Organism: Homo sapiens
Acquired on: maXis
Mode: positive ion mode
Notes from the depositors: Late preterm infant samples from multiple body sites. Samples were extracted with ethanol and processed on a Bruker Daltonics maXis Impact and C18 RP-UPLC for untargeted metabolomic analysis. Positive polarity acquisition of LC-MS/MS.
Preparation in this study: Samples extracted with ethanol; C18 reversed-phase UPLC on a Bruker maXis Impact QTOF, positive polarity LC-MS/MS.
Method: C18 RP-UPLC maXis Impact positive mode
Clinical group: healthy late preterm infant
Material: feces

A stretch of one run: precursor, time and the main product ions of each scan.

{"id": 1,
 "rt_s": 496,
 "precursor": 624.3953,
 "mz_array": [622.036,558.023,540.012,477.994,475.999],
 "intensity_array": [100,3,10,4,2]}

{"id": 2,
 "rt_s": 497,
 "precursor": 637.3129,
 "mz_array": [637.313,583.256,582.253,581.250,526.191,525.186,469.122,394.095,393.091,338.030,337.027,295.111,239.048,147.119],
 "intensity_array": [39,6,33,100,8,30,5,6,36,3,25,2,4,8]}

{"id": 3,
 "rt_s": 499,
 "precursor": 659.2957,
 "mz_array": [659.295,657.462,656.429,583.255,582.252],
 "intensity_array": [100,26,4,2,2]}

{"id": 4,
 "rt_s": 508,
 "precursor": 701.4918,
 "mz_array": [701.489,699.486,699.398,698.456,659.288,439.383,365.135,310.282,309.283,264.271,184.074,133.090,117.094],
 "intensity_array": [100,3,1,2,1,1,1,2,2,2,7,2,1]}

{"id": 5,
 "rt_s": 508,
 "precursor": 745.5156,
 "mz_array": [745.515,743.493,743.447,742.495,577.528,337.108,311.293,309.258,184.074],
 "intensity_array": [100,4,3,3,2,3,2,2,34]}

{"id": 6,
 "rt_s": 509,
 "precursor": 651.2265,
 "mz_array": [339.112,338.111,337.108,310.287,309.282,184.075],
 "intensity_array": [2,21,100,2,12,2]}

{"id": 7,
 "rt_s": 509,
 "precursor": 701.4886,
 "mz_array": [701.490,699.491,698.501,698.455,659.300,572.532,554.522,439.389,365.138,264.268,184.074,117.093],
 "intensity_array": [100,3,3,3,3,2,2,3,5,2,13,3]}

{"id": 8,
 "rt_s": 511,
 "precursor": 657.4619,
 "mz_array": [657.461,655.453,654.455,611.922,338.109,337.112,309.285],
 "intensity_array": [100,4,3,3,3,3,3]}

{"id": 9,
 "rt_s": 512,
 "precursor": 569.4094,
 "mz_array": [569.408,567.381,567.344,284.297,166.094,165.092,163.114,155.110],
 "intensity_array": [100,3,2,1,1,14,1,2]}

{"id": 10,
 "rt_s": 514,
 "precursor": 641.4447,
 "mz_array": [641.442,639.440,638.443,564.388,447.295,389.255,337.107,305.159,297.289,233.176,227.130,175.133,140.071,117.090,89.063],
 "intensity_array": [100,6,2,1,2,2,3,2,1,1,2,3,2,4,2]}

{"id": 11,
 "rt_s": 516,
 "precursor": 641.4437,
 "mz_array": [641.443,639.493,639.437,638.411,505.339,447.293,389.248,371.244,337.104,331.210,325.202,313.202,305.163,255.161,233.178,189.114,186.124,175.135,157.121,133.088,117.091,99.082],
 "intensity_array": [100,1,2,1,3,1,2,1,2,1,2,2,2,1,2,1,1,1,1,1,4,1]}

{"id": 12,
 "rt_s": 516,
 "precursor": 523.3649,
 "mz_array": [523.366,521.349,350.381,313.282,309.284,267.125,265.105,211.096,209.084],
 "intensity_array": [100,35,8,10,7,8,3,7,5]}
